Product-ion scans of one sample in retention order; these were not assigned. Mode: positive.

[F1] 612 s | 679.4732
(365.1355,999)  (337.1063,494)  (677.4130,274)  (366.1383,211)  (338.1040,95)  (117.0912,93)  (677.1336,72)  (631.4022,59)  (675.9607,51)  (244.1636,41)  (215.1417,40)  (238.1482,37)  (676.7975,36)  (447.2963,35)  (247.8286,32)  (81.0304,31)  (99.0840,31)  (87.0448,31)

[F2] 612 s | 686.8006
(686.8029,999)  (684.8105,102)  (685.1497,92)  (117.0912,89)  (684.4694,86)  (81.0302,66)  (87.0452,51)  (175.1337,46)  (302.2101,42)  (215.1463,37)  (233.1786,36)  (505.3356,30)  (267.1808,30)  (371.2446,28)  (679.4762,28)  (244.1698,26)  (186.1232,24)  (325.2248,24)

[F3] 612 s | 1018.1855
(1018.1910,999)  (1015.7134,217)  (1016.2153,184)  (1015.2032,140)  (994.6877,84)  (87.0446,76)  (995.1839,64)  (995.6852,46)  (972.1696,30)  (175.1286,26)  (938.6396,26)  (255.1516,22)  (506.3654,22)  (342.1904,22)  (399.2200,20)  (117.0896,19)  (1014.2310,19)  (621.4236,18)

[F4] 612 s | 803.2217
(803.2249,999)  (801.2335,166)  (801.5776,138)  (800.5533,112)  (800.8924,106)  (117.0905,85)  (583.3992,84)  (175.1338,76)  (621.4172,73)  (467.3112,60)  (505.3285,56)  (438.2866,54)  (389.2475,52)  (87.0462,50)  (525.3560,40)  (99.0809,39)  (795.5731,39)  (429.2797,37)

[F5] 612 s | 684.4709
(87.0450,999)  (81.0313,724)  (247.8316,645)  (117.0911,545)  (302.2086,486)  (684.4658,466)  (545.3669,446)  (339.1011,386)  (337.1097,382)  (229.1384,350)  (267.1747,350)  (365.1431,350)  (200.1233,334)  (366.1494,330)  (345.2270,310)  (682.6207,310)  (679.4809,299)  (99.0776,271)

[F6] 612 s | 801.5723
(801.5702,999)  (799.5834,479)  (175.1340,330)  (799.2354,325)  (787.5363,232)  (157.1243,217)  (563.3657,217)  (229.1436,210)  (737.5119,193)  (81.0319,190)  (117.0919,186)  (447.2943,186)  (795.5448,173)  (286.8605,171)  (795.9147,171)  (467.3098,164)  (360.2512,159)  (403.2120,156)

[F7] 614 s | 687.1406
(687.1374,999)  (685.4384,735)  (684.8035,93)  (87.0446,89)  (684.4719,88)  (117.0905,83)  (81.0313,82)  (685.1571,75)  (244.1671,51)  (200.1237,49)  (175.1348,44)  (273.1880,39)  (186.1235,38)  (305.8745,37)  (679.4637,36)  (215.1460,36)  (203.1274,28)  (380.2460,28)

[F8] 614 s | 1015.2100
(1015.2050,999)  (87.0441,675)  (995.1768,494)  (994.6882,332)  (1013.2269,305)  (995.6814,274)  (1012.7722,165)  (117.0887,157)  (1011.1666,148)  (88.0493,138)  (203.1283,131)  (966.1543,124)  (81.0320,112)  (99.0816,112)  (979.6884,110)  (157.1237,107)  (902.6326,107)  (1012.7195,107)

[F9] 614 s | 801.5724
(801.5638,999)  (447.2977,906)  (117.0903,831)  (621.4219,707)  (799.5555,664)  (305.8780,565)  (175.1335,552)  (467.8188,521)  (799.9301,515)  (417.2548,497)  (795.5661,497)  (87.0435,484)  (244.1653,484)  (438.2932,466)  (115.0753,459)  (737.5030,453)  (380.2332,447)  (380.7461,416)

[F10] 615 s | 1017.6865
(1017.6823,999)  (1015.7054,307)  (1015.2071,299)  (87.0438,148)  (995.1902,72)  (994.6736,60)  (117.0922,42)  (995.6905,41)  (1014.2375,39)  (685.4379,33)  (1013.7616,31)  (1014.7588,27)  (331.2108,22)  (649.4155,21)  (1013.2087,21)  (1015.9816,21)  (355.2449,18)  (679.4467,18)

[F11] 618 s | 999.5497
(337.1042,999)  (338.1088,199)  (685.4354,192)  (686.4443,72)

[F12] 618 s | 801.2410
(801.2331,999)  (233.1757,300)  (117.0911,240)  (799.5858,230)  (795.5486,220)  (496.3248,197)  (467.3130,194)  (438.2858,181)  (525.3563,181)  (795.9003,171)  (612.4097,170)  (87.0434,160)  (583.9007,148)  (526.3511,146)  (737.5002,146)  (200.1244,144)  (175.1333,131)  (118.0979,129)

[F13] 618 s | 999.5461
(337.1044,999)  (338.1096,161)  (685.4351,161)  (686.4378,57)  (339.1081,31)

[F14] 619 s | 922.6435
(922.6393,999)  (920.6458,388)  (919.6283,283)  (919.2972,265)  (918.9703,239)  (919.9717,199)  (789.9924,158)  (685.4402,156)  (920.9599,140)  (677.9805,112)  (919.8879,112)  (921.0444,112)  (802.8974,105)  (900.2707,103)  (244.0832,101)  (644.4563,101)  (353.2338,94)  (802.2248,90)

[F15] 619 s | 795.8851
(793.4888,999)  (117.0918,591)  (563.3725,336)  (87.0454,326)  (175.1333,321)  (233.1739,289)  (447.2990,277)  (505.3405,253)  (467.3069,251)  (525.3544,225)  (612.4138,212)  (389.2515,208)  (438.2942,190)  (496.8319,190)  (409.2629,174)  (305.8685,168)  (554.3676,168)  (496.3263,160)

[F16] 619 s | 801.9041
(801.9054,999)  (99.0795,364)  (799.5382,290)  (795.5430,281)  (554.3716,239)  (583.3987,238)  (117.0908,227)  (286.8575,225)  (409.2682,222)  (186.1233,221)  (87.0440,215)  (496.3352,215)  (505.3393,196)  (447.2935,193)  (679.4644,181)  (799.5858,181)  (603.4122,159)  (389.2491,156)

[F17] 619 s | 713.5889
(713.5878,999)  (317.2084,778)  (687.1395,216)  (710.5960,196)  (687.4766,184)  (318.2162,160)  (87.0412,142)  (711.5583,135)  (710.2452,128)  (566.9670,118)  (338.1065,96)  (687.8150,96)  (655.9556,86)  (175.1359,83)  (683.3541,83)  (115.0776,81)  (387.2345,79)  (439.8186,76)

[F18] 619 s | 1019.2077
(1019.2081,999)  (1017.6840,528)  (1015.7054,128)  (1016.7350,114)  (1016.2302,111)  (1017.2203,87)  (1015.1996,86)  (995.1813,71)  (87.0449,53)  (1017.5947,50)  (1017.5437,44)  (365.1413,32)  (117.0980,31)  (994.6931,28)  (997.1693,28)  (931.6143,27)  (969.6751,27)  (141.1376,26)

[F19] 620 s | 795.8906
(793.4946,999)  (447.2946,410)  (99.0805,330)  (186.1207,328)  (621.4088,304)  (737.5087,304)  (87.0448,295)  (175.1316,293)  (467.3144,259)  (505.3381,230)  (468.3190,226)  (496.3365,220)  (583.3967,215)  (101.0939,213)  (438.2893,213)  (525.3626,207)  (793.2133,195)  (554.3755,183)

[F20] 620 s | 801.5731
(801.5714,999)  (795.5440,568)  (563.3738,364)  (175.1337,349)  (737.4984,331)  (496.8376,309)  (215.1477,302)  (554.3763,300)  (505.3433,286)  (438.2918,270)  (389.2520,251)  (99.0780,217)  (679.4664,215)  (583.3917,210)  (467.2980,208)  (680.4704,198)  (337.1089,172)  (233.1763,165)

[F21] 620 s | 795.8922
(793.4908,999)  (496.3293,385)  (737.5082,353)  (467.3195,302)  (554.3720,296)  (175.1325,257)  (291.2180,218)  (273.6938,211)  (233.1743,209)  (389.2540,202)  (117.0897,194)  (525.3442,194)  (583.3865,189)  (429.2901,187)  (325.2202,185)  (438.2916,181)  (286.8568,168)  (447.2903,168)

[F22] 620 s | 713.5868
(713.5851,999)  (317.2106,965)  (318.2129,155)  (687.4678,146)  (337.1046,118)  (117.0930,90)  (687.3101,73)  (87.0428,69)  (709.8231,67)  (335.2207,65)  (517.8347,65)  (709.9925,65)  (108.0848,64)  (338.1110,64)  (687.1224,64)  (710.4935,62)  (177.1037,60)  (709.5812,60)

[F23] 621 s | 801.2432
(801.2315,999)  (679.4609,394)  (795.5554,370)  (621.4153,342)  (737.5042,322)  (175.1362,320)  (467.3089,293)  (447.2908,271)  (438.2885,239)  (496.3351,239)  (487.3266,233)  (87.0434,229)  (389.2621,217)  (325.2174,201)  (115.0744,199)  (525.3558,197)  (117.0918,193)  (719.4928,193)

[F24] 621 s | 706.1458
(365.1366,999)  (706.1519,764)  (704.4963,346)  (366.1339,245)  (87.0439,134)  (703.5232,131)  (704.1506,123)  (704.5618,101)  (703.6307,88)  (206.1423,77)  (686.4543,74)  (703.8343,74)  (307.7174,68)  (273.1833,67)  (319.2231,67)  (702.5134,67)  (267.1820,62)  (364.2480,58)

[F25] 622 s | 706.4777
(365.1367,999)  (706.4772,665)  (704.4723,210)  (704.9736,183)  (704.1583,127)  (366.1301,125)  (337.1060,104)  (686.8008,104)  (87.0420,92)  (117.0900,92)  (704.8235,91)  (296.2084,71)  (186.1235,62)  (704.1189,62)  (704.3428,56)  (244.1790,53)  (355.0658,53)  (703.5398,50)

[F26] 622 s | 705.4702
(365.1369,999)  (705.4689,768)  (87.0462,228)  (366.1375,204)  (702.5155,131)  (703.5757,125)  (117.0930,121)  (313.1928,116)  (273.1856,105)  (81.0298,102)  (703.8176,102)  (394.2620,100)  (215.1497,94)  (336.2258,87)  (687.1321,87)  (686.1234,81)  (572.9373,79)  (186.1183,78)

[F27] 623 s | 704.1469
(365.1331,999)  (87.0435,344)  (117.0892,301)  (366.1387,193)  (702.5057,162)  (702.1689,155)  (429.2816,128)  (233.1710,124)  (701.4948,112)  (267.1794,108)  (504.3166,106)  (670.6949,100)  (701.6174,93)  (337.0975,91)

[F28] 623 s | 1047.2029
(1047.1998,999)  (87.0446,220)  (1044.2216,183)  (1045.2428,151)  (1044.7130,139)  (1019.1913,61)  (1044.8063,61)  (1045.4342,49)  (383.2767,41)  (1025.2057,41)  (1017.6741,40)  (267.1557,38)  (419.8466,38)  (124.0140,37)  (269.0064,36)  (337.1057,36)  (945.0639,36)  (1024.7316,36)

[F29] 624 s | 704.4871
(365.1361,999)  (87.0452,491)  (704.4804,405)  (366.1406,271)  (117.0936,243)  (203.1315,185)  (702.4919,176)  (702.1511,166)  (255.1538,132)  (200.1216,124)  (337.1012,122)  (229.1407,118)  (233.1703,115)  (701.3894,113)  (273.1819,109)  (99.0798,101)  (389.2510,99)  (701.4739,97)

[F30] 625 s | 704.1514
(365.1396,999)  (87.0446,318)  (704.1475,313)  (366.1382,210)  (186.1246,118)  (267.1757,111)  (229.1425,108)  (81.0306,100)  (305.8724,93)  (215.1482,92)  (702.4853,92)  (701.1253,88)  (700.4752,85)  (267.1511,82)  (364.3322,82)  (701.4928,80)  (700.8026,77)  (167.0066,75)

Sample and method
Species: Homo sapiens
Acquired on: maXis
Material: feces
Dataset: Danone fermentation study
